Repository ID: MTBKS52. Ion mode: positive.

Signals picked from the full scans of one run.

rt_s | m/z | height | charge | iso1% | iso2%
904 | 549.505 | 2.4e1 | - | - | -
904 | 495.466 | 2.1e1 | - | - | -
904 | 478.417 | 2.0e1 | - | - | -
904 | 541.539 | 1.6e1 | - | - | -
904 | 599.501 | 1.0e1 | - | - | -
905 | 507.254 | 5.8e1 | - | - | -
905 | 560.500 | 5.0e1 | - | - | -
905 | 110.015 | 2.4e1 | - | - | -
905 | 507.465 | 2.2e1 | - | - | -
905 | 507.260 | 6.3e1 | - | - | -
905 | 524.508 | 6.3e1 | - | - | -
905 | 604.575 | 4.1e1 | - | - | -
905 | 646.616 | 3.6e1 | - | - | -
905 | 518.462 | 3.0e1 | - | - | -
905 | 575.514 | 2.8e1 | - | - | -
905 | 688.666 | 1.9e1 | - | - | -
905 | 137.964 | 1.8e1 | - | - | -
905 | 529.234 | 1.2e1 | - | - | -
906 | 243.878 | 6.3e1 | - | - | -
906 | 550.509 | 5.8e1 | - | - | -
906 | 622.611 | 4.4e1 | - | - | -
906 | 588.527 | 3.8e1 | - | - | -
906 | 138.976 | 3.7e1 | - | - | -
906 | 579.549 | 2.8e1 | - | - | -
906 | 565.530 | 2.2e1 | - | - | -
906 | 676.645 | 2.2e1 | - | - | -
906 | 490.421 | 1.7e1 | - | - | -
906 | 702.676 | 1.7e1 | - | - | -
906 | 694.692 | 1.6e1 | - | - | -
906 | 629.554 | 1.5e1 | - | - | -
906 | 447.240 | 1.4e1 | - | - | -
906 | 246.875 | 9.1e0 | - | - | -
906 | 182.956 | 6.1e1 | - | - | -
906 | 142.989 | 3.9e1 | - | - | -
906 | 644.592 | 3.3e1 | - | - | -
906 | 505.240 | 2.9e1 | - | - | -
906 | 284.901 | 2.5e1 | - | - | -
906 | 680.676 | 2.1e1 | - | - | -
906 | 513.506 | 2.0e1 | - | - | -
906 | 539.176 | 1.1e1 | - | - | -
907 | 520.474 | 5.4e1 | - | - | -
907 | 568.564 | 3.9e1 | - | - | -
907 | 539.536 | 2.6e1 | - | - | -
907 | 567.557 | 2.5e1 | - | - | -
907 | 621.600 | 2.4e1 | - | - | -
907 | 114.012 | 2.2e1 | - | - | -
907 | 140.953 | 2.2e1 | - | - | -
907 | 547.484 | 1.9e1 | - | - | -
907 | 686.641 | 1.8e1 | - | - | -
907 | 440.417 | 1.7e1 | - | - | -
907 | 691.696 | 1.4e1 | - | - | -
907 | 457.340 | 1.3e1 | - | - | -
907 | 727.665 | 9.1e0 | - | - | -
907 | 667.687 | 8.2e0 | - | - | -
907 | 243.881 | 6.2e1 | - | - | -
907 | 605.579 | 2.5e1 | - | - | -
907 | 146.977 | 2.3e1 | - | - | -
907 | 593.555 | 2.2e1 | - | - | -
907 | 712.656 | 2.0e1 | - | - | -
907 | 677.655 | 1.2e1 | - | - | -
908 | 550.525 | 6.0e1 | - | - | -
908 | 610.614 | 4.0e1 | - | - | -
908 | 124.962 | 1.6e1 | - | - | -
908 | 226.958 | 1.3e1 | - | - | -
908 | 115.962 | 5.5e1 | - | - | -
908 | 510.485 | 5.4e1 | - | - | -
908 | 532.462 | 4.2e1 | - | - | -
908 | 498.502 | 3.8e1 | - | - | -
908 | 638.638 | 2.7e1 | - | - | -
908 | 533.477 | 2.5e1 | - | - | -
908 | 690.675 | 2.4e1 | - | - | -
908 | 682.630 | 1.8e1 | - | - | -
908 | 113.513 | 1.3e1 | - | - | -
908 | 178.987 | 1.2e1 | - | - | -
909 | 576.528 | 6.1e1 | - | - | -
909 | 564.539 | 5.8e1 | - | - | -
909 | 101.505 | 3.7e1 | - | - | -
909 | 165.987 | 3.6e1 | - | - | -
909 | 662.635 | 3.3e1 | - | - | -
909 | 554.414 | 3.0e1 | - | - | -
909 | 600.531 | 2.9e1 | - | - | -
909 | 597.573 | 2.1e1 | - | - | -
909 | 678.666 | 2.0e1 | - | - | -
909 | 223.985 | 5.0e1 | - | - | -
909 | 186.979 | 4.7e1 | - | - | -
909 | 313.260 | 2.9e1 | - | - | -
909 | 637.627 | 2.7e1 | - | - | -
909 | 696.605 | 1.7e1 | - | - | -
909 | 244.878 | 1.2e1 | - | - | -
910 | 182.960 | 6.7e1 | - | - | -
910 | 592.570 | 5.7e1 | - | - | -
910 | 672.616 | 2.9e1 | - | - | -
910 | 449.358 | 1.1e1 | - | - | -
910 | 608.593 | 6.2e1 | - | - | -
910 | 549.502 | 3.2e1 | - | - | -
910 | 102.505 | 1.3e1 | - | - | -
910 | 452.414 | 1.1e1 | - | - | -
911 | 496.474 | 6.4e1 | - | - | -
911 | 482.461 | 4.8e1 | - | - | -
911 | 142.985 | 4.4e1 | - | - | -
911 | 183.950 | 1.5e1 | - | - | -
911 | 105.953 | 9.1e0 | - | - | -
911 | 562.525 | 6.4e1 | - | - | -
911 | 546.490 | 5.3e1 | - | - | -
911 | 636.625 | 5.0e1 | - | - | -
911 | 551.525 | 3.3e1 | - | - | -
911 | 100.953 | 2.8e1 | - | - | -
911 | 495.459 | 2.4e1 | - | - | -
911 | 490.430 | 2.3e1 | - | - | -
911 | 513.517 | 1.6e1 | - | - | -
911 | 170.093 | 9.1e0 | - | - | -
912 | 580.562 | 5.5e1 | - | - | -
912 | 369.293 | 3.5e1 | - | - | -
912 | 584.500 | 2.1e1 | - | - | -
912 | 617.552 | 2.0e1 | - | - | -
912 | 156.987 | 1.6e1 | - | - | -
912 | 215.887 | 9.1e0 | - | - | -
912 | 562.514 | 5.8e1 | - | - | -
912 | 157.079 | 5.6e1 | - | - | -
912 | 518.452 | 3.4e1 | - | - | -
912 | 591.556 | 3.3e1 | - | - | -
912 | 577.533 | 2.8e1 | - | - | -
912 | 547.482 | 2.4e1 | - | - | -
912 | 598.486 | 2.2e1 | - | - | -
912 | 698.647 | 2.1e1 | - | - | -
912 | 680.665 | 1.9e1 | - | - | -
913 | 538.520 | 6.9e1 | - | - | -
913 | 579.559 | 4.6e1 | - | - | -
913 | 582.571 | 4.4e1 | - | - | -
913 | 532.473 | 4.3e1 | - | - | -
913 | 621.602 | 3.2e1 | - | - | -
913 | 586.524 | 2.9e1 | - | - | -
913 | 558.483 | 2.9e1 | - | - | -
913 | 644.592 | 2.9e1 | - | - | -
913 | 649.628 | 2.3e1 | - | - | -
913 | 646.615 | 5.2e1 | - | - | -
913 | 498.488 | 4.2e1 | - | - | -
913 | 616.574 | 3.4e1 | - | - | -
913 | 470.457 | 2.6e1 | - | - | -
913 | 541.532 | 2.6e1 | - | - | -
913 | 113.965 | 1.7e1 | - | - | -
913 | 654.580 | 1.7e1 | - | - | -
913 | 685.613 | 1.5e1 | - | - | -
913 | 481.444 | 1.5e1 | - | - | -
913 | 178.990 | 8.1e0 | - | - | -
914 | 186.975 | 5.2e1 | - | - | -
914 | 686.645 | 2.8e1 | - | - | -
914 | 453.773 | 2.1e1 | - | - | -
914 | 183.959 | 1.9e1 | - | - | -
914 | 653.672 | 1.6e1 | - | - | -
914 | 241.873 | 1.5e1 | - | - | -
914 | 186.144 | 1.1e1 | - | - | -
914 | 602.551 | 4.9e1 | - | - | -
914 | 662.645 | 4.3e1 | - | - | -
914 | 676.663 | 3.8e1 | - | - | -
914 | 656.605 | 3.0e1 | - | - | -
914 | 114.013 | 2.3e1 | - | - | -
914 | 284.902 | 2.1e1 | - | - | -
914 | 440.409 | 1.4e1 | - | - | -
915 | 554.546 | 6.0e1 | - | - | -
915 | 165.986 | 4.1e1 | - | - | -
915 | 567.556 | 3.7e1 | - | - | -
915 | 313.265 | 3.2e1 | - | - | -
915 | 642.582 | 3.1e1 | - | - | -
915 | 141.952 | 3.1e1 | - | - | -
915 | 521.475 | 2.9e1 | - | - | -
915 | 476.404 | 1.3e1 | - | - | -
915 | 541.181 | 1.2e1 | - | - | -
915 | 600.523 | 4.3e1 | - | - | -
915 | 525.501 | 3.9e1 | - | - | -
916 | 507.254 | 6.1e1 | - | - | -
916 | 100.008 | 6.1e1 | - | - | -
916 | 634.609 | 5.6e1 | - | - | -
916 | 506.459 | 5.1e1 | 1 | 47 | -
916 | 596.586 | 4.8e1 | - | - | -
916 | 541.526 | 2.7e1 | - | - | -
916 | 611.620 | 2.4e1 | - | - | -
916 | 156.990 | 1.8e1 | - | - | -
916 | 681.661 | 1.6e1 | - | - | -
916 | 601.540 | 1.3e1 | - | - | -
916 | 576.538 | 6.3e1 | - | - | -
916 | 145.951 | 4.9e1 | - | - | -
916 | 471.317 | 4.8e1 | - | - | -
916 | 142.987 | 3.9e1 | - | - | -
916 | 567.543 | 2.9e1 | - | - | -
916 | 645.606 | 2.3e1 | - | - | -
916 | 504.454 | 1.8e1 | - | - | -
916 | 505.240 | 1.3e1 | - | - | -
917 | 574.520 | 5.1e1 | - | - | -
917 | 633.584 | 2.6e1 | - | - | -
917 | 680.685 | 2.6e1 | - | - | -
917 | 555.550 | 2.3e1 | - | - | -
917 | 668.614 | 1.8e1 | - | - | -
917 | 716.673 | 1.8e1 | - | - | -
917 | 562.513 | 6.7e1 | - | - | -
917 | 606.582 | 6.2e1 | - | - | -
917 | 186.978 | 4.7e1 | - | - | -
917 | 619.591 | 3.4e1 | - | - | -
917 | 511.497 | 3.2e1 | - | - | -
917 | 471.471 | 1.2e1 | - | - | -
918 | 644.600 | 3.3e1 | - | - | -
918 | 570.584 | 2.5e1 | - | - | -
918 | 569.573 | 2.5e1 | - | - | -
918 | 100.957 | 2.4e1 | - | - | -
918 | 659.617 | 2.1e1 | - | - | -
918 | 687.650 | 1.9e1 | - | - | -
918 | 113.513 | 1.4e1 | - | - | -
918 | 518.457 | 3.6e1 | - | - | -
918 | 521.470 | 3.4e1 | - | - | -
918 | 678.683 | 3.0e1 | - | - | -
918 | 561.512 | 2.6e1 | - | - | -
918 | 143.066 | 2.6e1 | - | - | -
918 | 497.480 | 2.2e1 | - | - | -
918 | 101.962 | 1.9e1 | - | - | -
918 | 490.416 | 1.8e1 | - | - | -
918 | 728.688 | 1.7e1 | - | - | -
918 | 515.341 | 1.4e1 | - | - | -
918 | 124.958 | 1.4e1 | - | - | -
919 | 650.633 | 5.0e1 | - | - | -
919 | 630.578 | 4.9e1 | - | - | -
919 | 572.498 | 3.7e1 | - | - | -
919 | 593.564 | 3.6e1 | - | - | -
919 | 553.541 | 3.1e1 | - | - | -
919 | 483.466 | 2.2e1 | - | - | -
919 | 495.839 | 8.1e0 | - | - | -
919 | 145.954 | 5.7e1 | - | - | -
919 | 674.649 | 3.7e1 | 1 | 64 | -
919 | 702.666 | 2.8e1 | - | - | -
919 | 696.644 | 2.2e1 | - | - | -
919 | 450.387 | 2.0e1 | - | - | -
919 | 103.958 | 1.6e1 | - | - | -
919 | 499.501 | 1.6e1 | - | - | -
920 | 496.473 | 5.3e1 | - | - | -
920 | 586.514 | 4.3e1 | - | - | -
920 | 138.972 | 3.3e1 | - | - | -
920 | 541.538 | 3.0e1 | - | - | -
920 | 607.582 | 2.9e1 | - | - | -
920 | 639.636 | 2.2e1 | - | - | -
920 | 110.016 | 2.0e1 | - | - | -
920 | 720.687 | 1.7e1 | - | - | -
920 | 494.806 | 1.7e1 | - | - | -
920 | 646.608 | 4.7e1 | 1 | 57 | -
920 | 565.535 | 4.5e1 | - | - | -
920 | 676.665 | 3.6e1 | - | - | -
920 | 136.021 | 9.4e0 | - | - | -
921 | 182.958 | 6.7e1 | - | - | -
921 | 602.544 | 5.5e1 | - | - | -
921 | 532.476 | 5.1e1 | - | - | -
921 | 523.490 | 3.9e1 | - | - | -
921 | 658.609 | 3.6e1 | - | - | -
921 | 663.644 | 2.2e1 | - | - | -
921 | 695.686 | 1.8e1 | - | - | -
921 | 588.534 | 6.8e1 | - | - | -
921 | 619.579 | 3.2e1 | - | - | -
921 | 483.449 | 2.1e1 | - | - | -
921 | 716.692 | 1.6e1 | - | - | -
921 | 306.889 | 1.5e1 | - | - | -
922 | 534.494 | 6.7e1 | 1 | 45 | -
922 | 622.612 | 6.4e1 | - | - | -
922 | 648.627 | 5.1e1 | - | - | -
922 | 498.491 | 4.5e1 | - | - | -
922 | 544.473 | 3.4e1 | - | - | -
922 | 573.502 | 3.0e1 | - | - | -
922 | 640.567 | 1.4e1 | - | - | -
922 | 501.509 | 1.0e1 | - | - | -
922 | 555.537 | 3.1e1 | - | - | -
922 | 492.441 | 3.1e1 | - | - | -
922 | 480.446 | 3.0e1 | - | - | -
922 | 485.487 | 1.3e1 | - | - | -
923 | 427.292 | 5.2e1 | - | - | -
923 | 593.577 | 4.2e1 | - | - | -
923 | 678.670 | 3.6e1 | - | - | -
923 | 597.607 | 3.1e1 | - | - | -
923 | 245.879 | 2.7e1 | - | - | -
923 | 670.598 | 2.2e1 | - | - | -
923 | 125.972 | 1.5e1 | - | - | -
923 | 571.481 | 1.2e1 | - | - | -
923 | 555.435 | 1.0e1 | - | - | -
923 | 634.614 | 6.7e1 | - | - | -
923 | 565.546 | 4.6e1 | - | - | -
923 | 644.598 | 3.9e1 | - | - | -
923 | 549.509 | 3.9e1 | - | - | -
923 | 523.486 | 3.8e1 | - | - | -
923 | 621.588 | 3.7e1 | - | - | -
923 | 663.659 | 2.7e1 | - | - | -
923 | 641.565 | 1.7e1 | - | - | -
923 | 693.708 | 1.3e1 | - | - | -
924 | 526.521 | 6.6e1 | - | - | -
924 | 520.481 | 5.2e1 | - | - | -
924 | 539.520 | 4.7e1 | - | - | -
924 | 525.511 | 3.3e1 | - | - | -
924 | 649.619 | 2.5e1 | - | - | -
924 | 689.668 | 2.1e1 | - | - | -
924 | 519.458 | 1.8e1 | - | - | -
924 | 660.622 | 5.1e1 | - | - | -
924 | 633.600 | 4.7e1 | - | - | -
924 | 506.451 | 4.6e1 | - | - | -
924 | 581.572 | 3.8e1 | - | - | -
924 | 690.675 | 3.5e1 | - | - | -
924 | 674.640 | 3.4e1 | 1 | 65 | -
924 | 146.977 | 3.1e1 | - | - | -
924 | 504.441 | 2.6e1 | - | - | -
924 | 686.656 | 2.5e1 | - | - | -
924 | 110.012 | 2.2e1 | - | - | -
924 | 730.697 | 1.7e1 | - | - | -
924 | 472.466 | 1.4e1 | - | - | -
925 | 243.880 | 5.1e1 | - | - | -
925 | 593.564 | 5.0e1 | - | - | -
925 | 533.480 | 2.5e1 | - | - | -
925 | 512.496 | 5.3e1 | - | - | -
925 | 494.460 | 5.3e1 | - | - | -
925 | 546.485 | 5.3e1 | - | - | -
925 | 623.615 | 3.4e1 | - | - | -
925 | 595.586 | 3.3e1 | - | - | -
925 | 625.630 | 2.5e1 | - | - | -
926 | 628.557 | 4.2e1 | - | - | -
926 | 598.527 | 3.9e1 | - | - | -
926 | 482.466 | 3.6e1 | - | - | -
926 | 661.631 | 2.5e1 | - | - | -
926 | 558.482 | 4.0e1 | - | - | -
926 | 666.675 | 2.8e1 | - | - | -
926 | 138.976 | 2.8e1 | - | - | -
926 | 521.474 | 2.6e1 | - | - | -
926 | 495.454 | 2.6e1 | - | - | -
926 | 698.636 | 2.2e1 | - | - | -
926 | 554.412 | 1.7e1 | - | - | -
926 | 545.480 | 1.5e1 | - | - | -
927 | 650.627 | 5.3e1 | - | - | -
927 | 692.670 | 3.3e1 | - | - | -
927 | 165.987 | 2.9e1 | - | - | -
927 | 645.600 | 2.8e1 | - | - | -
927 | 587.512 | 2.1e1 | - | - | -
927 | 585.593 | 1.8e1 | - | - | -
927 | 636.629 | 6.3e1 | - | - | -
927 | 182.957 | 4.8e1 | - | - | -
927 | 644.586 | 4.2e1 | - | - | -
927 | 575.522 | 3.7e1 | - | - | -
927 | 223.983 | 3.7e1 | - | - | -
928 | 496.468 | 6.0e1 | - | - | -
928 | 630.573 | 5.1e1 | 1 | 56 | -
928 | 145.953 | 4.5e1 | - | - | -
928 | 605.572 | 3.9e1 | - | - | -
928 | 514.521 | 2.7e1 | - | - | -
928 | 546.492 | 5.4e1 | - | - | -
928 | 551.521 | 4.8e1 | - | - | -
928 | 635.606 | 4.6e1 | - | - | -
928 | 483.459 | 2.0e1 | - | - | -
928 | 245.869 | 1.8e1 | - | - | -
928 | 443.311 | 1.3e1 | - | - | -
929 | 632.591 | 6.7e1 | - | - | -
929 | 609.604 | 3.4e1 | - | - | -
929 | 649.626 | 2.9e1 | - | - | -
929 | 547.483 | 2.7e1 | - | - | -
929 | 679.674 | 2.6e1 | - | - | -
929 | 114.009 | 1.4e1 | - | - | -
929 | 462.402 | 1.1e1 | - | - | -
930 | 622.604 | 6.6e1 | 1 | 61 | -
930 | 532.474 | 5.3e1 | - | - | -
930 | 577.536 | 4.6e1 | - | - | -
930 | 553.547 | 4.5e1 | - | - | -
930 | 537.504 | 4.4e1 | - | - | -
930 | 666.684 | 3.2e1 | - | - | -
930 | 507.264 | 2.5e1 | - | - | -
930 | 659.618 | 2.5e1 | - | - | -
930 | 520.473 | 5.9e1 | - | - | -
930 | 646.615 | 5.3e1 | - | - | -
930 | 553.535 | 4.5e1 | - | - | -
930 | 704.690 | 3.2e1 | - | - | -
930 | 413.266 | 2.9e1 | - | - | -
930 | 143.066 | 2.7e1 | - | - | -
930 | 599.524 | 1.8e1 | - | - | -
930 | 183.959 | 1.1e1 | - | - | -
931 | 638.627 | 4.7e1 | - | - | -
931 | 595.579 | 4.5e1 | - | - | -
931 | 652.653 | 4.5e1 | - | - | -
931 | 686.653 | 2.7e1 | - | - | -
931 | 795.572 | 8.7e0 | - | - | -
931 | 658.603 | 4.9e1 | - | - | -
931 | 518.457 | 3.8e1 | - | - | -
931 | 528.529 | 3.3e1 | - | - | -
931 | 245.880 | 1.4e1 | - | - | -
931 | 627.639 | 1.4e1 | - | - | -
932 | 534.493 | 6.8e1 | - | - | -
932 | 546.482 | 5.6e1 | - | - | -
932 | 572.507 | 5.4e1 | - | - | -
932 | 619.589 | 3.8e1 | - | - | -
932 | 626.534 | 2.6e1 | - | - | -
932 | 509.469 | 2.6e1 | - | - | -
932 | 100.960 | 1.6e1 | - | - | -
932 | 407.325 | 1.1e1 | - | - | -
932 | 574.519 | 6.8e1 | 1 | 58 | -
932 | 591.558 | 5.5e1 | - | - | -
932 | 662.641 | 5.4e1 | - | - | -
932 | 243.877 | 3.6e1 | - | - | -
932 | 615.541 | 2.7e1 | - | - | -
932 | 675.643 | 2.6e1 | - | - | -
932 | 703.666 | 2.4e1 | - | - | -
932 | 573.485 | 2.2e1 | - | - | -
933 | 549.507 | 4.8e1 | - | - | -
933 | 579.556 | 4.7e1 | - | - | -
